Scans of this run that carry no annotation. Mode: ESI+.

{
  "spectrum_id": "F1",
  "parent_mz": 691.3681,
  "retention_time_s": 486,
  "mass_to_charge": [691.3679, 571.4128, 184.0710, 589.4232, 572.4181, 590.4356, 591.4424, 689.3483, 688.3568],
  "intensity": [100, 1, 1, 1, 1, 1, 1, 1, 1]
}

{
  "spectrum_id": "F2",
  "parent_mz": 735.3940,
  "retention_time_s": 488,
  "mass_to_charge": [735.3934, 341.1778, 184.0741, 635.4583, 634.4523, 342.1787, 633.4500, 643.9996, 615.4479, 359.1833],
  "intensity": [100, 6, 4, 2, 1, 1, 1, 1, 1, 1]
}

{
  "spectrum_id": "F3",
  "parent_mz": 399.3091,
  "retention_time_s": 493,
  "mass_to_charge": [399.3085, 175.0135, 231.0796, 341.1808],
  "intensity": [100, 39, 29, 5]
}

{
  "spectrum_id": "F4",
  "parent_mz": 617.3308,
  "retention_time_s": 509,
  "mass_to_charge": [617.3309, 540.0062, 558.0175, 477.9886, 475.9925, 393.9682, 497.3814, 455.9864, 415.9714, 331.9515, 413.9774, 537.3779, 457.9845, 289.9414, 498.3857, 351.9633, 291.9405, 353.9595, 333.9483, 290.9246, 602.0232, 395.9657, 494.0086, 373.9627, 329.9589, 247.9321, 309.9504, 292.9239],
  "intensity": [100, 18, 8, 7, 4, 4, 3, 3, 3, 2, 2, 1, 1, 1, 1, 1, 1, 1, 1, 1, 1, 1, 1, 1, 1, 1, 1, 1]
}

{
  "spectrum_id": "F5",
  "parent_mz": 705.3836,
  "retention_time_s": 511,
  "mass_to_charge": [705.3826, 585.4408, 603.4454, 177.1118, 184.0759, 605.4633, 586.4315, 133.0888],
  "intensity": [100, 1, 1, 1, 1, 1, 1, 1]
}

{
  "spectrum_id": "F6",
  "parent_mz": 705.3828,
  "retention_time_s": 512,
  "mass_to_charge": [705.3829, 585.4369, 133.0833, 605.4442, 343.1982, 604.4439],
  "intensity": [100, 1, 1, 1, 1, 1]
}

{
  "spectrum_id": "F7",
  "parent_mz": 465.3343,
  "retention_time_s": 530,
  "mass_to_charge": [209.0918, 163.0867, 150.0782, 194.0676, 210.0949, 149.0703, 195.0726, 151.0838, 164.0897],
  "intensity": [100, 41, 24, 18, 12, 9, 4, 4, 3]
}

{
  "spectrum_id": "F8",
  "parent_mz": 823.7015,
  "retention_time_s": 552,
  "mass_to_charge": [423.3452, 184.0727, 424.3488, 425.3495, 620.3832, 619.3767],
  "intensity": [100, 25, 20, 5, 4, 3]
}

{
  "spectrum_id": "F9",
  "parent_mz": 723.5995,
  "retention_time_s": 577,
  "mass_to_charge": [723.6012, 184.0738, 581.4642, 579.5490, 580.5222],
  "intensity": [100, 12, 2, 2, 2]
}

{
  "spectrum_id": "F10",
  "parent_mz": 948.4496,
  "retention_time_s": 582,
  "mass_to_charge": [305.9798, 948.4479, 306.9809, 184.0729, 648.2362, 289.9866, 288.9872, 303.9881, 307.9962, 847.5068, 663.4464, 643.4736, 803.4283, 848.5223, 782.5654, 146.9825, 788.4354, 622.2234, 946.4485, 664.4399, 826.5345, 650.2333, 846.5310, 605.5495, 849.5200, 931.4424, 257.9611, 524.3102],
  "intensity": [100, 63, 20, 15, 11, 10, 8, 7, 6, 6, 6, 5, 5, 5, 5, 5, 4, 4, 4, 4, 4, 3, 3, 3, 3, 3, 3, 3]
}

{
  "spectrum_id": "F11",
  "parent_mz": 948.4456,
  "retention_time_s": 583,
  "mass_to_charge": [305.9811, 948.4450, 306.9844, 184.0724, 303.9880, 782.5669, 846.4942, 146.9826, 289.9890, 622.2119, 849.5185, 663.4539, 104.1094, 946.4587, 307.9921, 810.6013, 648.2357, 623.2212, 803.4393, 644.4904, 811.6058, 930.4516, 649.2630, 664.4405],
  "intensity": [100, 57, 18, 12, 10, 6, 6, 6, 6, 5, 5, 5, 5, 4, 4, 4, 4, 4, 3, 3, 3, 3, 3, 3]
}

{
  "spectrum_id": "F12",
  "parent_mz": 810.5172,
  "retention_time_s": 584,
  "mass_to_charge": [669.4886, 184.0733, 670.4922, 385.2749, 671.4963, 354.2781, 386.2806, 131.0865, 359.2585, 146.9810, 185.0770, 119.0857, 145.1014, 328.2619, 133.1013, 201.1649, 117.0693, 91.0548, 159.1179, 751.5247, 672.4938, 147.1152],
  "intensity": [100, 56, 51, 20, 12, 5, 5, 4, 4, 4, 3, 3, 3, 3, 3, 3, 3, 3, 3, 2, 2, 2]
}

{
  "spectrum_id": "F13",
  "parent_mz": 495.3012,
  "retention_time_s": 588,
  "mass_to_charge": [495.3007, 363.1985, 184.0756, 419.2593],
  "intensity": [100, 1, 1, 1]
}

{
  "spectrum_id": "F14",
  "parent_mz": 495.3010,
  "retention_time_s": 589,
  "mass_to_charge": [495.2997, 184.0764, 85.1032, 270.3152],
  "intensity": [100, 2, 2, 1]
}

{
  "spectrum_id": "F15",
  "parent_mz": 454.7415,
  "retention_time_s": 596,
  "mass_to_charge": [184.0733, 124.9985, 163.0172, 86.0983, 155.0009, 189.0067, 181.0224, 191.0025, 167.0011, 140.9858, 153.9915, 199.0191, 169.0014, 229.0012, 205.0146, 143.0018, 117.0679, 98.9852, 180.9831, 201.0187, 197.0122, 227.0376, 203.0175, 193.0105, 142.9808, 183.0306, 159.0112, 233.0148],
  "intensity": [100, 38, 27, 24, 20, 16, 14, 13, 10, 10, 9, 9, 8, 8, 8, 8, 8, 7, 7, 7, 7, 7, 6, 6, 6, 6, 6, 6]
}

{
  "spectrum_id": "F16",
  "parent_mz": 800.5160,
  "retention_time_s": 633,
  "mass_to_charge": [184.0732, 617.4543, 800.5223, 741.4483, 146.9818, 742.4551, 618.4559, 657.4792, 185.0752, 595.4744, 798.5043, 755.4631, 86.0977, 658.4915, 164.0048, 619.4600, 743.4629, 596.4733, 635.5084, 597.4781],
  "intensity": [100, 30, 28, 25, 14, 13, 12, 7, 7, 6, 4, 4, 4, 3, 3, 3, 3, 3, 2, 2]
}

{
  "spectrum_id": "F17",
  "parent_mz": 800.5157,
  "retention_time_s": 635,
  "mass_to_charge": [184.0734, 800.5195, 617.4545, 741.4482, 146.9821, 742.4518, 618.4618, 595.4713, 657.4795, 798.5067, 755.4714, 658.4932, 619.4559, 164.0105, 86.0959, 596.4740, 125.0002, 185.0762, 120.9630, 636.5236],
  "intensity": [100, 35, 29, 23, 14, 14, 13, 9, 8, 8, 7, 5, 5, 4, 3, 3, 3, 3, 2, 2]
}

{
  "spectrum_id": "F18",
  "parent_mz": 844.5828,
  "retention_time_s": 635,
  "mass_to_charge": [844.5806, 184.0742, 185.0770, 186.1231],
  "intensity": [100, 68, 6, 5]
}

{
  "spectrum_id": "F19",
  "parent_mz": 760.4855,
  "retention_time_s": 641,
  "mass_to_charge": [184.0734, 623.5040, 339.2897, 624.5086, 185.0766, 619.4711, 760.4830, 328.2656, 265.2530, 164.0079, 340.2895, 145.1003, 359.2598, 621.4853, 620.4686, 717.4468, 201.1643],
  "intensity": [100, 74, 21, 18, 6, 5, 4, 4, 3, 3, 3, 3, 2, 2, 2, 2, 2]
}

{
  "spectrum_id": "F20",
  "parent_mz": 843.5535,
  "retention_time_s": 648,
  "mass_to_charge": [843.5566, 699.5392, 184.0733, 700.5366, 701.5453, 475.2853, 820.5663, 533.3300, 337.1048, 591.3715, 354.2775, 532.4688, 765.4987, 119.0853, 823.5344, 145.1037, 87.0476],
  "intensity": [100, 26, 18, 16, 6, 4, 3, 3, 3, 3, 3, 3, 3, 3, 3, 3, 3]
}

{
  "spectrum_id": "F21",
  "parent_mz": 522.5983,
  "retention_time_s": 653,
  "mass_to_charge": [522.5983, 520.5790, 184.0753, 190.9001],
  "intensity": [100, 5, 5, 5]
}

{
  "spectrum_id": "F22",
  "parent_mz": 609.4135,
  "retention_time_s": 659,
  "mass_to_charge": [609.4123, 607.4037, 447.2946, 525.3599, 607.5232],
  "intensity": [100, 7, 6, 6, 5]
}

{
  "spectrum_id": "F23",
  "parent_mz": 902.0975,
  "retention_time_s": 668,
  "mass_to_charge": [902.0998, 843.4918, 719.5021, 707.4582, 720.5072, 899.6152, 87.0449, 649.4194, 417.2497, 475.2837, 844.5060, 591.3694, 533.3307, 737.5077, 765.4952, 146.9825, 900.1270, 184.0746, 99.0823, 200.1222, 823.5394, 258.1641, 708.4531, 157.1251, 900.5427, 697.5109, 899.1257],
  "intensity": [100, 10, 7, 6, 6, 5, 5, 4, 4, 4, 4, 4, 4, 3, 3, 3, 3, 3, 3, 2, 2, 2, 2, 2, 2, 2, 2]
}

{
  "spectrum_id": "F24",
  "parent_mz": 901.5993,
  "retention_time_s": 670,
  "mass_to_charge": [901.5950, 719.4960, 146.9841, 843.4987, 533.3280, 720.5162, 417.2500, 475.2866, 229.1436, 765.5037, 591.3702, 844.4947, 899.1098, 623.5029, 707.4568, 721.5180, 650.4244, 157.1259],
  "intensity": [100, 13, 8, 7, 6, 4, 4, 4, 4, 3, 3, 3, 2, 2, 2, 2, 2, 2]
}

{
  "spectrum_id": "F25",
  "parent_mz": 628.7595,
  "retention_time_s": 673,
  "mass_to_charge": [628.7574, 467.3042, 505.3376, 625.3795],
  "intensity": [100, 4, 4, 3]
}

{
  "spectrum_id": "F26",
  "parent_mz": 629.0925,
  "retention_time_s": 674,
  "mass_to_charge": [629.0943, 300.2950, 626.4022, 438.2875, 175.1343, 585.5370, 621.4291],
  "intensity": [100, 4, 4, 3, 3, 3, 3]
}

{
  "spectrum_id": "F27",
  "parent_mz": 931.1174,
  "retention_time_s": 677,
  "mass_to_charge": [931.1210, 649.4067, 533.3269, 928.6354, 475.2924, 765.5056, 786.4999, 823.5338, 881.5798, 591.3710, 928.1374, 766.4979, 157.1232, 99.0806, 707.4587, 645.4822, 229.1412, 882.5944, 206.1395, 650.4110, 417.2502, 708.4592, 929.1376, 200.1201],
  "intensity": [100, 6, 5, 5, 4, 4, 4, 4, 3, 3, 3, 3, 3, 3, 2, 2, 2, 2, 2, 2, 2, 2, 2, 2]
}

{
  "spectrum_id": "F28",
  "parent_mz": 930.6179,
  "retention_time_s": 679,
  "mass_to_charge": [930.6171, 475.2838, 928.6390, 765.5095, 928.1295, 200.1226, 591.3740, 823.5308, 87.0449, 707.4636, 417.2460, 708.4695, 157.1259, 476.2974, 786.5163, 649.4138, 650.4144, 533.3371, 184.0804, 115.0730, 305.9835],
  "intensity": [100, 6, 6, 5, 4, 4, 3, 3, 3, 3, 3, 3, 3, 3, 2, 2, 2, 2, 2, 2, 2]
}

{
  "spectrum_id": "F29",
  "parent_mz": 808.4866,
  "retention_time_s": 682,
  "mass_to_charge": [808.4871, 184.0735, 671.4964, 185.0773, 805.5573, 769.4761, 164.0095, 373.2119, 487.2224, 167.9795, 552.2433, 672.5011, 649.5196, 480.2451, 146.9837, 185.9913, 804.5471, 530.2631, 184.0295, 415.2232, 770.4835, 120.9707, 751.5214, 806.5649, 623.5067, 125.0002, 301.2113],
  "intensity": [100, 84, 13, 10, 9, 7, 7, 7, 7, 6, 5, 5, 5, 4, 4, 3, 3, 3, 2, 2, 2, 2, 2, 2, 2, 2, 2]
}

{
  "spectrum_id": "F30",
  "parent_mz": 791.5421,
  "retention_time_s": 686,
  "mass_to_charge": [649.5197, 650.5202, 184.0742, 651.5248, 788.5157, 647.4937, 646.4855, 339.2906, 164.0089, 745.4686, 744.4671, 746.4692, 624.5132, 131.0855, 135.1178, 265.2538, 625.5046, 354.2788, 95.0856, 787.5096, 788.6160, 121.1025, 385.2757, 645.4808, 120.9647, 789.5115, 308.2907],
  "intensity": [100, 39, 20, 12, 11, 9, 7, 6, 6, 5, 4, 4, 3, 3, 3, 3, 3, 3, 3, 2, 2, 2, 2, 2, 2, 2, 2]
}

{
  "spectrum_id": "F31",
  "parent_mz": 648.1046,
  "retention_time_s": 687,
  "mass_to_charge": [648.1063, 337.1041, 447.2952, 632.4155, 175.1273, 423.2571, 481.2967, 632.0950, 87.0451],
  "intensity": [100, 8, 5, 3, 3, 3, 3, 3, 2]
}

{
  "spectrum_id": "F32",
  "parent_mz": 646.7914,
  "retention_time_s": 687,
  "mass_to_charge": [337.1060, 632.0880, 632.7607, 447.2886, 496.3300, 389.2546, 505.3334, 632.4276],
  "intensity": [100, 64, 55, 51, 46, 45, 41, 41]
}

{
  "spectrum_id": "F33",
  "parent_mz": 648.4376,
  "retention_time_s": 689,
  "mass_to_charge": [648.4379, 337.1060, 389.2498, 447.2933, 423.2652, 268.8154, 380.2475, 533.3276, 157.1056, 496.3210, 385.2290, 505.3390, 632.4302],
  "intensity": [100, 8, 6, 4, 3, 3, 3, 3, 2, 2, 2, 2, 2]
}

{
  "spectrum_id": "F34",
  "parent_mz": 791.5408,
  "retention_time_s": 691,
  "mass_to_charge": [649.5204, 650.5242, 184.0726, 651.5289, 647.4894, 788.5142, 354.2807, 646.4856, 339.2872, 625.5142, 745.4670, 164.0085, 265.2535, 385.2757, 789.5237, 624.5038, 788.6185, 744.4783, 120.9671, 131.0850, 109.0996, 787.5205, 386.2782, 117.0694, 652.5298, 145.1050],
  "intensity": [100, 42, 20, 13, 10, 10, 6, 6, 6, 5, 5, 5, 4, 4, 4, 3, 3, 3, 3, 3, 2, 2, 2, 2, 2, 2]
}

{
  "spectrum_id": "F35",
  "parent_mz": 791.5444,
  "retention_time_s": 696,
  "mass_to_charge": [649.5187, 650.5239, 184.0737, 651.5242, 788.5081, 164.0087, 265.2538, 647.4921, 339.2888, 646.4832, 385.2710, 745.4678, 354.2800, 789.5139, 119.0857, 120.9680, 788.6210, 133.0985, 625.5085, 652.5320, 145.1010, 787.4996, 648.5018, 744.4717, 185.0776, 247.2425, 791.5437, 340.2908],
  "intensity": [100, 43, 16, 12, 11, 7, 7, 7, 7, 6, 6, 5, 4, 3, 3, 3, 3, 3, 3, 3, 3, 3, 3, 2, 2, 2, 2, 2]
}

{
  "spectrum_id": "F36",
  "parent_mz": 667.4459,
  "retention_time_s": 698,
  "mass_to_charge": [667.4459, 664.5021, 665.5011, 651.4221, 475.2893, 533.3318],
  "intensity": [100, 43, 13, 7, 6, 6]
}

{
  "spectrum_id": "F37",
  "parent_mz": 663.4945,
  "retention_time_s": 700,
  "mass_to_charge": [663.4987, 351.2282, 313.2752, 417.2463, 651.7710, 533.3287, 475.2913, 423.2570, 651.4352, 438.2861],
  "intensity": [100, 9, 8, 7, 7, 6, 5, 5, 5, 4]
}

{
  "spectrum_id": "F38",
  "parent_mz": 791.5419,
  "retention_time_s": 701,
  "mass_to_charge": [649.5190, 650.5226, 184.0731, 651.5223, 647.4974, 745.4708, 788.5109, 646.4941, 385.2757, 265.2491, 744.4658, 164.0076, 354.2823, 624.5148, 789.5110, 131.0875, 339.2913, 787.5086, 120.9657, 93.0712, 623.5068, 135.1147, 143.0847, 480.3048, 95.0861, 155.0116, 664.4989, 652.4948],
  "intensity": [100, 53, 27, 10, 10, 8, 8, 7, 6, 5, 5, 4, 4, 4, 4, 3, 3, 3, 3, 2, 2, 2, 2, 2, 2, 2, 2, 2]
}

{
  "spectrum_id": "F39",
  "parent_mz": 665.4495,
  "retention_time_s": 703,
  "mass_to_charge": [651.7730, 533.3337, 651.4303, 475.2913, 417.2491, 652.1053, 481.3005, 200.1223, 496.3134, 621.4091, 663.4697],
  "intensity": [100, 93, 83, 80, 58, 56, 50, 49, 49, 45, 42]
}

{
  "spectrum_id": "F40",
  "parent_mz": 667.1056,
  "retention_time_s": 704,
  "mass_to_charge": [667.1035, 417.2489, 452.2843, 651.7590, 591.3698, 651.4388, 365.2216, 592.3647, 438.2843, 665.5413, 475.2890, 380.2483, 652.4506, 389.2615, 452.7894, 496.8473, 535.3433],
  "intensity": [100, 7, 7, 6, 6, 6, 5, 5, 4, 3, 3, 3, 3, 3, 3, 3, 3]
}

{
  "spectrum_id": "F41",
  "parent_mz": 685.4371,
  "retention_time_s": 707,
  "mass_to_charge": [685.4365, 683.4423],
  "intensity": [100, 1]
}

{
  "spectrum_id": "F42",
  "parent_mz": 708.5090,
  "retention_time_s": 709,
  "mass_to_charge": [607.3908, 663.4539, 551.3293, 495.2685, 608.3945, 664.4581, 552.3314, 496.2713, 439.2037, 665.4645, 609.3945, 708.5145, 553.3347, 706.1391, 639.5000, 497.2695, 440.2065],
  "intensity": [100, 86, 75, 55, 42, 40, 33, 18, 11, 10, 9, 6, 6, 3, 2, 2, 2]
}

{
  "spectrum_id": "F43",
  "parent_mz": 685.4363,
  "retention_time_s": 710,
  "mass_to_charge": [685.4368],
  "intensity": [100]
}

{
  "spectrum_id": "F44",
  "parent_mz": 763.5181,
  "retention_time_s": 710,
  "mass_to_charge": [101.0713, 623.5039, 624.5055, 184.0742, 625.5083, 102.0752, 239.2383, 313.2733, 354.2772, 385.2719, 145.0986],
  "intensity": [100, 79, 28, 10, 7, 5, 4, 3, 3, 2, 2]
}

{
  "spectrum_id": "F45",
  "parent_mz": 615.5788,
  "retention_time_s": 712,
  "mass_to_charge": [615.5815, 615.4620],
  "intensity": [100, 1]
}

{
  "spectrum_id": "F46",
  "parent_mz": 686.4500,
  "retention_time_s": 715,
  "mass_to_charge": [686.4523, 671.1115, 452.2839, 670.7886, 649.4172, 533.3350, 475.3003, 417.2507, 87.0456, 591.3803, 394.7446, 481.8035, 510.3258],
  "intensity": [100, 7, 4, 4, 4, 3, 3, 3, 3, 2, 2, 2, 2]
}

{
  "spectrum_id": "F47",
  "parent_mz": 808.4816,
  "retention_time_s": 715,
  "mass_to_charge": [808.4883, 184.0730, 671.4964, 769.4794, 164.0087, 672.5112, 185.0784, 120.9656, 373.2099, 487.2223, 649.5160, 639.5027, 480.2477, 805.5554, 552.2416, 167.9801, 638.5484, 689.5061, 146.9813, 770.4876, 627.5361, 641.5131],
  "intensity": [100, 51, 29, 26, 11, 10, 10, 9, 8, 8, 7, 7, 6, 6, 5, 5, 5, 4, 4, 4, 3, 3]
}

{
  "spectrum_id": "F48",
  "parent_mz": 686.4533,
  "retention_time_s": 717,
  "mass_to_charge": [686.4504, 670.7834, 671.1158, 533.3267, 683.4401, 452.2896, 671.4484, 510.3294, 394.2444, 417.2429, 447.2937, 649.4092, 539.3531, 684.4550, 423.2598, 655.4493],
  "intensity": [100, 8, 4, 4, 4, 4, 3, 3, 3, 3, 3, 3, 2, 2, 2, 2]
}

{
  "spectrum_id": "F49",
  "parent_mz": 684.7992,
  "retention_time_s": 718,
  "mass_to_charge": [671.1223, 615.4909, 533.3239, 670.7823, 591.3645, 649.4105, 452.2770, 534.3422, 451.2745, 423.2701],
  "intensity": [100, 82, 81, 81, 76, 61, 45, 42, 41, 41]
}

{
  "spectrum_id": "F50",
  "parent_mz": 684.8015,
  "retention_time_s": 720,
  "mass_to_charge": [409.2646, 615.4933, 671.1089, 452.2929, 616.4943, 389.2442, 559.5142],
  "intensity": [100, 89, 83, 81, 71, 67, 61]
}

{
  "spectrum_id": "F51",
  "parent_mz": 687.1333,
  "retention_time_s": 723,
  "mass_to_charge": [687.1379, 685.4349, 510.3207, 438.2762, 670.7771, 525.8530, 615.5111, 481.3011],
  "intensity": [100, 22, 4, 3, 3, 3, 3, 2]
}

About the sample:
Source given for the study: food metagenome
Acquired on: maXis
Run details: material: sockeye
Data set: GFOP - subsets - Qemistree
